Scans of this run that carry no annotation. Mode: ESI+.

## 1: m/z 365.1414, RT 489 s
243.1033(8)
365.1421(100)

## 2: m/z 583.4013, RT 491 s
227.1275(3)
235.0010(6)
337.1050(3)
389.2557(3)
483.3723(5)
558.0234(7)
563.3759(4)
580.8932(5)
581.3824(5)
583.4039(100)

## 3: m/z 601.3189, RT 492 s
177.0307(2)
179.0703(10)
259.0375(10)
315.1011(33)
316.1041(4)
443.1910(2)
471.1819(11)
499.2498(8)
501.2656(3)
527.2471(14)
528.2529(3)
545.2580(16)
546.2615(4)
601.3203(100)

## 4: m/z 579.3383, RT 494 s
152.9967(7)
162.9808(7)
180.9920(47)
199.0031(10)
216.9927(7)
219.0074(7)
235.0033(32)
237.0555(10)
244.9873(18)
262.9989(100)
264.0020(9)
319.0624(14)
375.1240(5)
449.2007(7)

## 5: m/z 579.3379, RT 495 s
152.9971(8)
162.9811(9)
180.9921(50)
199.0027(9)
216.9927(8)
219.0085(9)
235.0034(39)
237.0555(8)
244.9881(19)
262.9987(100)
264.0026(10)
319.0623(14)
393.1364(5)
449.2008(7)

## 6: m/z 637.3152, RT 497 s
147.1185(7)
239.0500(4)
337.0283(24)
393.0911(36)
394.0949(5)
469.1261(5)
525.1880(34)
526.1909(8)
581.2514(100)
582.2545(32)
583.2582(6)
637.3145(40)

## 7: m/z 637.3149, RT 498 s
147.1189(8)
337.0284(26)
393.0919(34)
394.0953(7)
469.1233(5)
525.1866(32)
526.1913(9)
581.2510(100)
582.2556(32)
583.2554(5)
637.3149(36)

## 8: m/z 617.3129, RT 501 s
179.0702(10)
269.1403(19)
289.9448(10)
315.1002(31)
393.9760(22)
413.9822(18)
415.9779(12)
455.9928(17)
475.9981(17)
477.9950(37)
540.0145(100)
558.0256(43)
561.2566(10)
617.3150(97)

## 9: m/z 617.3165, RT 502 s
269.1379(22)
315.1023(26)
331.9570(11)
389.1771(15)
393.9761(22)
413.9828(14)
415.9788(13)
455.9960(18)
476.0013(21)
477.9962(36)
540.0123(100)
558.0238(36)
615.4393(10)
617.3154(98)

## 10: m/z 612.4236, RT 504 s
117.0916(4)
175.1393(3)
180.9932(6)
269.1408(6)
315.1001(7)
317.1739(6)
331.2130(4)
337.1044(4)
505.3315(3)
609.3475(18)
609.4170(9)
610.3463(8)
610.4006(3)
612.4239(100)

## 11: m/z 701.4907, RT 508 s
133.0877(1)
309.2852(1)
310.2837(3)
311.2963(1)
337.1067(1)
365.1438(1)
698.4626(1)
699.4633(2)
701.4908(100)

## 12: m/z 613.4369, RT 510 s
147.1175(1)
203.0221(1)
309.2808(2)
310.2905(1)
317.1760(3)
337.1077(1)
427.3625(1)
459.2892(1)
610.3462(1)
611.3605(3)
611.4164(15)
611.9166(8)
613.4366(100)

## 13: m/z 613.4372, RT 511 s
309.2809(1)
310.2806(1)
317.1742(3)
318.1743(1)
427.3563(1)
610.3396(1)
610.4277(1)
611.3528(2)
611.4155(16)
611.9192(11)
613.4372(100)

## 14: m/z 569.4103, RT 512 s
567.3815(3)
569.4101(100)

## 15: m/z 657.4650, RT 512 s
338.1118(2)
339.1141(4)
654.4592(3)
655.4523(5)
657.4645(100)

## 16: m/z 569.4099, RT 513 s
567.3823(5)
567.4319(3)
569.4100(100)

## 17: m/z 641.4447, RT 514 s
117.0950(3)
175.1357(4)
233.1799(3)
325.1995(5)
326.2073(3)
337.1111(5)
371.2358(2)
389.2512(3)
447.2946(2)
487.3480(2)
505.3322(2)
638.4240(2)
639.4383(3)
641.4452(100)

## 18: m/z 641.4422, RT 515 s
117.0922(2)
133.0878(2)
175.1292(2)
227.1268(2)
297.2855(3)
305.1607(2)
325.2043(7)
337.1081(7)
338.1095(2)
389.2539(2)
397.2344(2)
639.4209(2)
639.4560(2)
641.4439(100)

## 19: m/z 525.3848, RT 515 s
107.0880(4)
522.3574(10)
522.6052(5)
523.3653(41)
525.3838(100)

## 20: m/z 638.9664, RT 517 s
117.0923(50)
175.1369(78)
186.1261(31)
233.1765(38)
255.1597(35)
325.2013(78)
337.1087(100)
389.2566(42)
447.2966(56)
563.3799(41)
621.4320(44)
635.4337(37)
635.4807(45)
637.4504(54)

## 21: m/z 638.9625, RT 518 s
117.0918(49)
133.0910(22)
157.1228(25)
175.1339(33)
199.1333(29)
325.2010(64)
337.1094(100)
389.2605(40)
447.2997(29)
505.3391(35)
563.3822(40)
635.4344(31)
636.4924(23)
637.4308(76)

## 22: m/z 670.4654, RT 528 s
117.0938(3)
175.1326(2)
233.1792(2)
365.1388(1)
389.2558(2)
429.2968(1)
447.2994(2)
505.3392(3)
563.3776(1)
621.4254(2)
667.4520(2)
667.5182(3)
668.5233(2)
670.4659(100)

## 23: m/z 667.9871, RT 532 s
117.0920(26)
157.1233(30)
175.1346(41)
186.1259(24)
389.2548(54)
407.2077(21)
447.2926(35)
505.3538(30)
563.3814(20)
621.4280(31)
664.4626(34)
665.4493(43)
665.4983(100)
666.4370(21)

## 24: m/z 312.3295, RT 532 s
71.0512(2)
88.0771(15)
105.0352(13)
149.0618(44)
310.3117(3)
312.3293(100)

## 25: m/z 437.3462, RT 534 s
107.0893(1)
121.1043(1)
133.1058(1)
135.1139(1)
173.1343(1)
213.1244(1)
215.1449(1)
231.1429(1)
233.1933(1)
287.2397(1)
299.2026(1)
419.3362(3)
420.3363(1)
437.3458(100)

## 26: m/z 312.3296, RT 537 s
105.0358(40)
116.9721(9)
139.9894(8)
149.0602(84)
310.3073(5)
312.3290(100)

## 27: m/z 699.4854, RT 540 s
117.0917(1)
157.1045(1)
175.1341(2)
186.1248(1)
215.1472(1)
233.1731(2)
349.1864(1)
389.2504(1)
401.2334(1)
447.2973(3)
563.3802(3)
621.4233(1)
697.4717(2)
699.4863(100)

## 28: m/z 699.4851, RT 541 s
117.0905(4)
157.1048(1)
157.1218(1)
175.1338(3)
331.2114(1)
349.1835(2)
389.2552(4)
447.2961(3)
505.3403(3)
563.3840(2)
621.4211(3)
679.4672(2)
697.4707(2)
699.4849(100)

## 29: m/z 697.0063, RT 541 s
99.0814(32)
117.0929(99)
157.1242(29)
175.1346(68)
233.1779(41)
389.2550(56)
447.2990(100)
505.3376(73)
563.3802(57)
621.4288(47)
679.4720(42)
693.4764(45)
694.4771(35)
695.4825(37)

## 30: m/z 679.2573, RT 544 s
117.0914(6)
175.1354(4)
337.1071(46)
338.1115(13)
365.1393(100)
366.1435(24)
367.1437(4)

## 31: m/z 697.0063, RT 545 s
115.0758(77)
117.0913(100)
175.1359(44)
197.1554(34)
331.2092(35)
337.1096(35)
379.3594(48)
387.2380(35)
389.2557(97)
447.2985(68)
505.3427(52)
563.3832(71)
679.4669(39)
693.4618(65)

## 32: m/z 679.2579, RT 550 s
337.1086(47)
338.1118(10)
365.1393(100)
366.1429(24)

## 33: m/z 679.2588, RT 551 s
337.1084(43)
338.1110(7)
365.1395(100)
366.1421(22)

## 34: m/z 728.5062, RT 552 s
117.0907(4)
175.1371(2)
184.0755(4)
186.1255(1)
331.2129(2)
389.2565(4)
447.2963(3)
505.3388(2)
563.3846(3)
621.4244(3)
679.4658(2)
724.9764(2)
725.4847(2)
728.5075(100)

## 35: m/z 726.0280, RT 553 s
117.0922(100)
157.1041(43)
157.1246(41)
175.1337(65)
186.1263(44)
389.2563(73)
447.2969(88)
505.3383(54)
563.3846(62)
621.4225(51)
679.4690(41)
723.3967(67)
724.4037(43)
724.4742(81)

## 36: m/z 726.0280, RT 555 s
115.0770(39)
117.0930(89)
175.1346(68)
186.1266(40)
233.1785(57)
337.1078(89)
389.2547(64)
447.2977(88)
505.3370(100)
563.3818(75)
621.4235(73)
679.4665(49)
723.3998(50)
724.4799(49)

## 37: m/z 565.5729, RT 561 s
281.2980(21)
282.2815(100)
283.2844(21)
299.3076(39)
300.3088(4)
309.3263(14)
310.3135(94)
311.3172(24)
327.3401(35)
328.3459(6)
337.1108(5)
565.5732(11)

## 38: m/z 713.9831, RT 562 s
87.0480(6)
99.0806(3)
200.1253(3)
262.2590(3)
337.1078(4)
447.2942(3)
563.3725(3)
690.4869(2)
690.9750(4)
710.4889(3)
711.4643(3)
711.5043(3)
711.5416(5)
713.9836(100)

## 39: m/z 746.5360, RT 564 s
99.0823(26)
117.0915(100)
175.1334(55)
184.0732(22)
186.1249(27)
233.1768(34)
331.2114(25)
389.2529(68)
447.2946(63)
505.3407(53)
563.3809(65)
621.4223(50)
679.4658(43)
737.5076(31)

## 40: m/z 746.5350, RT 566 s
115.0761(37)
117.0921(100)
175.1344(58)
186.1257(35)
233.1755(30)
313.1996(30)
331.2124(26)
389.2549(70)
447.2964(98)
505.3375(63)
563.3806(67)
621.4257(62)
679.4638(39)
737.5099(31)

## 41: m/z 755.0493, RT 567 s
115.0775(46)
117.0921(62)
157.1059(37)
175.1353(61)
184.0758(56)
186.1235(36)
233.1765(38)
331.2124(39)
389.2579(58)
447.2953(100)
505.3375(87)
563.3840(87)
621.4282(48)
679.4692(54)

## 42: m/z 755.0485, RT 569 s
115.0764(66)
117.0923(89)
157.1040(63)
175.1350(69)
184.0750(84)
186.1249(62)
233.1776(49)
389.2545(100)
447.2942(85)
505.3390(88)
563.3785(76)
621.4235(87)
679.4679(39)
737.5048(42)

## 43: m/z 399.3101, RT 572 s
115.9655(16)
117.9614(7)
399.3121(100)

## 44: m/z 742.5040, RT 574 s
87.0447(4)
115.0787(3)
157.1233(3)
175.1344(2)
260.2399(3)
337.1077(2)
679.4603(2)
719.5078(2)
737.5039(2)
739.5134(3)
739.5800(4)
740.5748(5)
742.5018(100)

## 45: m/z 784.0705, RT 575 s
115.0762(44)
117.0920(87)
157.1042(50)
175.1337(71)
184.0759(49)
186.1256(66)
389.2510(78)
447.3033(100)
505.3379(88)
563.3830(85)
564.3815(43)
621.4278(67)
679.4592(43)
737.5040(52)

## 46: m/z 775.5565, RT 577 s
87.0460(36)
117.0921(72)
157.1233(42)
175.1347(76)
186.1255(44)
233.1774(59)
331.2105(39)
389.2542(88)
447.2955(100)
505.3394(99)
563.3801(69)
621.4252(58)
679.4633(53)
737.5065(49)

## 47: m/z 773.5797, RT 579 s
115.0759(42)
117.0922(100)
157.1052(34)
175.1343(75)
186.1263(26)
233.1758(36)
313.2012(25)
389.2525(79)
447.2963(89)
505.3383(77)
563.3821(58)
621.4225(54)
679.4669(42)
737.5062(32)

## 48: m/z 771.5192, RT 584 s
87.0463(5)
99.0833(4)
117.0920(13)
157.1225(4)
200.1239(4)
331.2115(4)
337.1061(6)
365.1361(4)
387.2388(4)
389.2510(6)
445.2769(5)
447.2975(4)
505.3381(7)
771.5244(100)

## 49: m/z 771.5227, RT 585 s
87.0453(3)
99.0819(4)
184.0692(3)
200.1225(4)
447.2899(4)
475.2822(3)
563.3794(3)
680.4744(4)
748.5083(3)
771.5221(100)

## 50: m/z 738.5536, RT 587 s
184.0740(37)
185.0780(6)
186.0816(2)
337.1089(4)
735.5114(6)
736.0092(2)
738.5556(100)

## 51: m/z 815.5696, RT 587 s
81.0327(2)
117.0911(4)
157.1050(3)
157.1231(2)
175.1336(3)
186.1248(2)
389.2546(4)
447.2968(6)
505.3383(4)
563.3767(3)
621.4188(4)
679.4662(3)
737.5061(2)
815.5676(100)

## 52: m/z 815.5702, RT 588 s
99.0820(2)
117.0899(3)
175.1342(3)
186.1237(2)
215.1466(2)
389.2530(3)
447.2971(5)
505.3355(5)
563.3785(3)
621.4247(4)
679.4664(2)
737.5098(3)
795.5443(2)
815.5690(100)

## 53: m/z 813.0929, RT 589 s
117.0916(46)
157.1055(38)
157.1253(38)
175.1334(69)
186.1259(43)
233.1763(46)
389.2551(79)
447.2989(95)
505.3385(90)
563.3810(100)
621.4155(85)
622.4209(42)
679.4709(85)
737.5074(56)

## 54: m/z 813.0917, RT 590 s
115.0765(42)
117.0917(91)
157.1219(46)
175.1329(47)
186.1261(37)
215.1464(40)
389.2537(86)
447.2961(83)
505.3368(100)
563.3837(81)
621.4234(57)
679.4705(74)
737.5045(56)
795.5482(41)

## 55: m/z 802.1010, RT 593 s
115.0766(22)
117.0915(33)
175.1349(32)
186.1259(19)
233.1763(28)
389.2534(32)
447.2974(36)
505.3379(35)
563.3796(28)
621.4210(28)
679.4637(26)
737.5078(23)
795.5517(18)
800.5428(100)

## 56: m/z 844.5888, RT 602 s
99.0823(2)
117.0933(5)
157.1013(2)
157.1223(2)
175.1345(3)
389.2528(4)
447.2933(4)
505.3365(4)
563.3766(5)
621.4222(6)
679.4659(5)
737.5032(4)
795.5577(2)
844.5879(100)

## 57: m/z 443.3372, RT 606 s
315.0936(6)
389.1727(15)
441.3208(5)
443.3357(100)

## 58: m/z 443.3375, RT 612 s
179.0713(5)
315.0950(8)
333.1096(7)
389.1691(8)
441.3152(5)
443.3354(100)

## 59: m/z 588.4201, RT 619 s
155.0782(21)
174.0692(19)
175.0706(25)
203.0956(25)
204.0911(23)
232.1122(26)
264.2697(75)
282.2785(29)
313.2018(22)
389.2464(19)
475.9875(20)
558.0176(100)
563.3766(21)
586.0493(40)

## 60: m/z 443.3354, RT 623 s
179.0686(6)
259.0348(6)
315.1013(6)
389.1693(9)
441.3203(9)
443.3362(100)

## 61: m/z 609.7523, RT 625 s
117.0924(5)
174.0730(6)
175.0698(3)
175.1335(4)
307.1086(3)
387.2404(3)
389.2542(6)
438.7927(3)
447.2921(5)
467.3165(4)
505.3349(8)
506.3329(3)
563.3779(5)
609.7523(100)

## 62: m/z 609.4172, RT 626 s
155.0789(8)
174.0724(12)
203.0943(11)
232.1118(8)
233.1131(5)
261.1342(9)
365.1474(5)
409.2692(7)
447.2967(7)
467.3166(6)
505.3367(5)
539.2726(5)
563.3842(7)
609.4171(100)

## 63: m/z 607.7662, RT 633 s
117.0944(48)
155.0777(53)
174.0724(71)
175.0702(60)
175.1351(41)
203.0943(100)
232.1148(58)
249.0628(54)
261.1363(61)
389.2557(64)
447.2939(64)
496.3388(45)
505.3358(59)
563.3848(52)

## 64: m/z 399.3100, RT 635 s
115.9647(13)
116.9714(4)
117.9612(4)
177.9807(4)
397.2971(6)
399.3092(100)

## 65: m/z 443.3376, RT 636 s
179.0648(6)
259.0357(6)
315.0958(8)
389.1800(6)
443.3368(100)

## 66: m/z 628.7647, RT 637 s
117.0920(4)
157.1022(3)
174.0747(4)
175.1361(3)
186.1263(3)
232.1123(4)
389.2534(8)
390.2578(3)
447.2964(7)
467.3136(5)
505.3380(6)
563.3815(4)
621.4226(7)
628.7647(100)

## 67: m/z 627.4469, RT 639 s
117.0926(8)
155.0791(10)
380.7492(7)
389.2510(15)
438.2819(8)
447.2932(15)
467.3106(7)
505.3333(13)
542.0157(13)
563.3777(13)
621.4174(9)
622.4247(8)
624.0380(100)
625.0397(19)

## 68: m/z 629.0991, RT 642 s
117.0921(4)
155.0790(3)
203.0931(2)
331.2177(3)
380.2496(3)
389.2531(6)
409.2672(3)
438.2892(6)
447.2978(6)
467.3108(4)
505.3388(5)
563.3753(5)
621.4203(5)
629.0998(100)

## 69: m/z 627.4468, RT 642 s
117.0922(18)
155.0785(12)
203.0903(13)
232.1168(18)
389.2527(26)
409.2684(17)
438.2926(13)
447.2967(23)
496.3324(12)
505.3363(23)
563.3804(22)
621.4240(19)
624.0369(100)
625.0356(19)

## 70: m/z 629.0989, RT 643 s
117.0921(4)
203.0918(3)
233.1148(4)
249.0630(3)
313.2002(3)
351.2256(3)
380.2450(3)
389.2503(6)
438.2926(3)
447.2950(7)
505.3378(5)
563.3770(5)
621.4221(6)
629.0994(100)

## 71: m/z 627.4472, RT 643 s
174.0724(18)
175.1339(16)
232.1150(14)
380.2495(14)
389.2503(25)
409.2706(16)
438.2897(19)
447.2941(30)
467.3134(18)
505.3370(27)
563.3754(26)
621.4196(25)
624.0356(100)
625.0378(20)

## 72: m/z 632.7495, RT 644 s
174.0726(8)
247.0473(7)
249.0630(9)
261.1370(5)
307.1000(5)
423.1889(6)
563.3832(7)
621.4224(10)
628.7603(6)
629.0987(57)
629.4332(100)
629.7666(57)
630.1013(24)
630.4312(6)

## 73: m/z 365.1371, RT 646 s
243.1068(7)
365.1366(100)

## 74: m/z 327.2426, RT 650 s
116.9724(65)
118.9677(33)
210.8835(32)
228.8962(43)
233.8999(100)
234.8997(33)
235.8955(35)
238.8803(47)
243.8853(34)
251.9123(58)
256.8920(44)
261.8955(68)
263.8915(41)
279.9055(36)

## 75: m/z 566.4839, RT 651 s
202.0361(7)
214.0383(5)
252.2662(6)
264.2693(100)
265.2743(18)
282.2793(18)
566.4853(10)

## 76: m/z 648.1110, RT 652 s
174.0730(5)
261.1360(5)
337.1059(44)
338.1108(6)
380.2464(5)
389.2530(5)
409.2686(7)
438.2908(6)
447.2922(8)
496.3385(5)
505.3361(7)
563.3776(6)
621.4175(8)
648.1097(100)

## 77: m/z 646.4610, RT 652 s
99.0813(32)
175.1346(36)
233.1725(33)
337.1059(100)
380.2516(42)
389.2498(40)
409.2718(39)
438.2884(77)
447.2979(70)
467.3080(68)
505.3392(49)
563.3775(59)
621.4261(52)
622.4189(34)

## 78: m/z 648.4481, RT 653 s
117.0920(5)
175.1316(4)
337.1066(34)
380.2473(5)
389.2519(7)
409.2679(6)
438.2912(4)
447.2942(7)
467.3152(4)
496.3376(5)
505.3313(8)
563.3818(6)
621.4172(7)
648.4451(100)

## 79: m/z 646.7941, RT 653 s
117.0912(39)
175.1321(37)
313.2003(33)
337.1028(100)
351.2279(27)
380.2504(25)
389.2540(54)
409.2690(48)
438.2926(42)
447.2950(74)
467.3130(47)
505.3390(62)
563.3814(52)
621.4240(56)

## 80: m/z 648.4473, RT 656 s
117.0915(4)
203.0937(3)
313.2010(3)
337.1052(15)
380.2464(4)
389.2511(6)
409.2707(4)
438.2912(4)
447.2915(7)
467.3121(3)
505.3365(6)
563.3759(5)
621.4216(7)
648.4462(100)

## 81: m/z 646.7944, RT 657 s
117.0913(52)
175.1331(40)
337.1049(91)
380.2498(37)
389.2516(66)
409.2697(66)
438.2908(56)
447.2945(91)
467.3127(65)
496.3310(41)
505.3370(100)
525.3572(34)
563.3778(75)
621.4245(55)

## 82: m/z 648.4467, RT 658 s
117.0919(5)
175.1328(4)
337.1067(14)
389.2533(6)
409.2711(6)
438.2911(4)
447.2935(10)
467.3119(5)
496.3333(4)
505.3353(8)
525.3562(4)
563.3771(6)
621.4199(6)
648.4464(100)

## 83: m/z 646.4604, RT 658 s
117.0919(83)
186.1245(43)
313.1997(40)
337.1076(48)
351.2281(41)
380.2469(69)
389.2532(77)
409.2679(95)
438.2926(51)
447.2957(100)
467.3120(64)
505.3389(70)
563.3759(81)
621.4240(87)

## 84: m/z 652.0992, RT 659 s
174.0718(6)
203.0942(6)
249.0621(6)
307.1078(6)
337.1059(38)
338.1062(7)
505.3350(5)
621.4235(6)
648.1130(5)
648.4458(80)
648.7809(100)
649.1140(48)
649.4483(17)
649.7834(7)

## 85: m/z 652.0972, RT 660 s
174.0716(5)
203.0923(5)
232.1141(6)
249.0638(6)
337.1053(47)
338.1110(10)
563.3773(6)
621.4193(7)
648.1152(5)
648.4462(83)
648.7800(100)
649.1153(52)
649.4504(19)
649.7818(9)

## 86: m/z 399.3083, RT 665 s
115.9644(15)
116.9729(4)
117.9590(3)
131.9742(4)
133.9742(4)
351.9575(3)
396.4189(7)
397.2943(4)
397.4186(4)
399.3101(100)

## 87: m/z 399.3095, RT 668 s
115.9648(11)
116.9721(8)
133.9746(5)
290.9352(3)
399.3084(100)

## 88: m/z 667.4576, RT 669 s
117.0928(7)
157.1036(4)
175.1327(4)
380.2468(4)
389.2465(8)
409.2663(7)
438.2882(5)
447.2932(10)
467.3105(4)
496.3321(6)
505.3361(6)
563.3802(7)
621.4191(7)
667.4587(100)

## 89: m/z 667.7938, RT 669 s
117.0920(5)
175.1324(5)
380.2461(7)
389.2512(7)
409.2727(6)
438.2896(8)
447.2937(9)
467.3152(5)
467.8169(4)
496.3342(6)
505.3354(7)
563.3799(6)
621.4200(9)
667.7928(100)

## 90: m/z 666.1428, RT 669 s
117.0926(70)
157.1050(40)
175.1336(61)
351.2259(38)
380.2468(63)
389.2549(62)
409.2681(79)
438.2886(54)
447.2934(79)
467.3093(69)
467.8142(46)
505.3368(100)
563.3769(62)
621.4199(78)

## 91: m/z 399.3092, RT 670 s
115.9659(11)
116.9712(6)
117.9605(7)
133.9744(8)
149.9867(5)
397.2894(4)
399.3098(100)

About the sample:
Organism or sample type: Homo sapiens
MS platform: maXis
Preparation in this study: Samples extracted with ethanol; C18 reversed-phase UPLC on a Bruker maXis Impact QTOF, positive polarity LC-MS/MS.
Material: feces
Method: C18 RP-UPLC maXis Impact positive mode
Clinical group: healthy late preterm infant
Keywords: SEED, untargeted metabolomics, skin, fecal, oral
